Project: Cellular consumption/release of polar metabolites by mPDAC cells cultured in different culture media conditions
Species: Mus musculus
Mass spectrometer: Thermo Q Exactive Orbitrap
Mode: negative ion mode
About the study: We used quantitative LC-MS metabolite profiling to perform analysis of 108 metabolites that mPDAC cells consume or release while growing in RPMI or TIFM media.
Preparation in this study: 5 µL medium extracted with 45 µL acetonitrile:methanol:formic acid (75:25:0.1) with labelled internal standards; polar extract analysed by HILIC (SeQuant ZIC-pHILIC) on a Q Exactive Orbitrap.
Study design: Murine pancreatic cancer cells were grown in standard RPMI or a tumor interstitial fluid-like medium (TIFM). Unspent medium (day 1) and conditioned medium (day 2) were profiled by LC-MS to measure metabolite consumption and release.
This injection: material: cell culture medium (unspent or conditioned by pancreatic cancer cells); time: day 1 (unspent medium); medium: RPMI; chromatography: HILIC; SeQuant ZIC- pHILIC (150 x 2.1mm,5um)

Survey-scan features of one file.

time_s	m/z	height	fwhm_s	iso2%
431	335.050	2.9e4	8	-
431	114.578	2.1e4	14	-
431	133.014	2.0e4	19	-
431	211.733	2.0e4	26	-
431	260.920	1.8e4	22	-
431	261.043	1.7e4	12	-
431	256.743	1.7e4	34	-
431	188.464	1.7e4	8	-
431	98.822	1.7e4	12	-
432	267.113	2.0e5	16	-
432	229.042	8.0e4	25	-
432	284.079	7.7e4	16	-
432	123.298	4.6e4	23	-
432	93.008	4.1e4	7	-
432	125.901	3.3e4	16	-
432	662.405	2.8e4	41	-
432	159.583	2.6e4	63	-
432	159.463	2.4e4	49	-
432	223.023	1.9e4	14	-
432	232.614	1.9e4	7	-
432	174.042	1.7e4	14	-
434	384.998	1.6e5	29	16
434	129.033	1.1e5	22	-
434	196.905	9.3e4	74	-
434	201.115	8.5e4	18	-
434	134.050	8.3e4	22	-
434	155.035	7.3e4	18	-
434	150.018	7.3e4	22	-
434	279.062	5.4e4	17	-
434	159.523	5.1e4	12	-
434	638.078	4.5e4	17	-
434	218.006	3.0e4	11	-
434	423.937	2.9e4	35	-
434	753.658	2.5e4	49	-
434	144.136	2.3e4	18	-
434	586.764	2.2e4	37	-
434	407.170	2.1e4	8	-
434	294.404	2.1e4	8	-
434	142.991	1.9e4	11	-
434	436.947	1.8e4	11	-
